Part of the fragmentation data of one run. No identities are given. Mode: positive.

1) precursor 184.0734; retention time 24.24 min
**30-100%** 184.0740
**10-30%** 60.0819	86.0973	125.0000

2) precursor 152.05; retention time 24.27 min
**30-100%** 152.0477
**10-30%** 58.0662	59.0740
**0-10%** 85.0317	88.1069	134.1121

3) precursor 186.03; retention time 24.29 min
**30-100%** 88.0224	163.0187	181.0294
**10-30%** 128.9536
**0-10%** 70.0337	83.0864	90.9252	121.0088	151.8886	165.8814

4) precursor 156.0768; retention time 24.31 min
**30-100%** 110.0720
**10-30%** 156.0775
**0-10%** 95.0610	111.0558	111.0757

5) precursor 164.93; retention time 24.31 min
**30-100%** 142.0354	164.9307
**10-30%** 62.9827	119.0197
**0-10%** 56.0504	85.9123	101.0093	102.0555	124.0251	137.0303	160.0458

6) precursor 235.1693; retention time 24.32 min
**30-100%** 128.9539	235.1697
**10-30%** 144.9930
**0-10%** 57.0710	59.0349	72.9469	143.1494

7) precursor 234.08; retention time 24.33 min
**30-100%** 112.0741	128.9539	144.9936	234.0767
**10-30%** 149.0603
**0-10%** 135.1470	158.0139	196.8318	205.1226	206.1261

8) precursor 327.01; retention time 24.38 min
**30-100%** 98.9849	174.9926
**10-30%** 251.0009
**0-10%** 217.8281	278.0684

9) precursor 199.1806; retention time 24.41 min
**30-100%** 74.0974	100.0766	199.1816
**10-30%** 69.0709	111.1176
**0-10%** 60.0817	65.0926	72.0453	83.0863	95.0614	107.9757	117.1021	154.1341	161.1284	175.9859

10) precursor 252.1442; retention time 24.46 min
**30-100%** 98.9850	104.1076	252.1448
**0-10%** 59.0500	69.0346	72.9728	119.1280	132.1022

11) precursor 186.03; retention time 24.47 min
**30-100%** 88.0224	163.0186	181.0293
**0-10%** 83.0865	127.8806	128.9537	130.9393	131.0300	139.0188

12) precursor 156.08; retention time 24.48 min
**30-100%** 110.0720	156.0774
**10-30%** 95.0611
**0-10%** 62.9829

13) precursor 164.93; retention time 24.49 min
**30-100%** 142.0354	164.9306
**10-30%** 62.9829	119.0196	160.0461
**0-10%** 68.0808	70.8925	102.0556	137.0296	143.0375

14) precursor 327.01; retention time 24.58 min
**30-100%** 98.9850	174.9930
**10-30%** 251.0007
**0-10%** 66.9663	171.0125

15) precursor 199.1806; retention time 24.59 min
**30-100%** 74.0974	199.1814
**10-30%** 69.0708	100.0765	111.1175
**0-10%** 83.0866	154.1343	157.9748	175.9859

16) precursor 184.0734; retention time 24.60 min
**30-100%** 184.0740
**10-30%** 86.0974	125.0003
**0-10%** 60.0818

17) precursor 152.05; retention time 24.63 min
**30-100%** 152.0478
**10-30%** 58.0663	59.0741
**0-10%** 88.1068	146.9870

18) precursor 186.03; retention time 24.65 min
**30-100%** 88.0225	163.0187	181.0292
**0-10%** 83.0866	87.0309	94.9041	128.9542	130.9391	139.0195	142.0681

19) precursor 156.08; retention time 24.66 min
**30-100%** 110.0720
**10-30%** 156.0771
**0-10%** 83.0615	88.0079	95.0612

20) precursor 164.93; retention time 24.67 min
**30-100%** 142.0353	164.9306
**10-30%** 62.9828	119.0195
**0-10%** 75.9273	102.0556	137.0292	160.0455

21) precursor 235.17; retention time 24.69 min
**30-100%** 235.1700
**10-30%** 128.9539	144.9929
**0-10%** 103.0289	112.9546	166.8820	167.8215	179.1076

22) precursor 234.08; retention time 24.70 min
**30-100%** 128.9541	144.9932	234.0772
**10-30%** 112.0743
**0-10%** 63.0419	88.0227	205.1217

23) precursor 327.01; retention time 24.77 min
**30-100%** 98.9850	174.9929
**10-30%** 251.0011
**0-10%** 174.1160	204.7733	218.2676

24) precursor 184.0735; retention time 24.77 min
**30-100%** 184.0740
**10-30%** 86.0973	125.0007
**0-10%** 60.0819	63.0038

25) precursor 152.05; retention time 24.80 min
**30-100%** 152.0478
**10-30%** 58.0662	59.0741
**0-10%** 69.9632	134.1118

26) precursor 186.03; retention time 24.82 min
**30-100%** 88.0224	163.0187	181.0294
**0-10%** 57.0711	62.0441	83.0866	121.0089	128.9544	130.9392	139.0188

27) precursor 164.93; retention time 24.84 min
**30-100%** 142.0355	164.9307
**10-30%** 62.9828	119.0195	160.0462
**0-10%** 137.0299	159.8438

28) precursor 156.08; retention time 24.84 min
**30-100%** 110.0720	156.0771
**0-10%** 68.8868	72.9479	95.0611	111.0750

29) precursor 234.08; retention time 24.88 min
**30-100%** 128.9541	144.9933	234.0767
**10-30%** 88.0224	112.0752	149.0604	205.1228
**0-10%** 61.8986	90.0566	102.0372	112.9094	124.9192	167.1020

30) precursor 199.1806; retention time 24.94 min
**30-100%** 74.0974	199.1814
**10-30%** 69.0709	100.0764	111.1174
**0-10%** 55.0556	75.1009	76.9943	83.0864	95.0613	151.8289	153.0297	154.1349	157.9756	175.9853	195.0862

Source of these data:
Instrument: Q Exactive
Study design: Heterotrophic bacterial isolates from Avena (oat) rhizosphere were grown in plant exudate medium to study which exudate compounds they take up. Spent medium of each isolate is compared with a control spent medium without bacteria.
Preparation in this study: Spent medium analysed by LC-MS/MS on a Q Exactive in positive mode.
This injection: method: Q Exactive, positive mode, LC-MS/MS; material: spent medium; treatment: no bacteria (control); run type: medium control
Study: Avena isolates exudates uptake
Tags: Avena, isolates, exudates, uptake
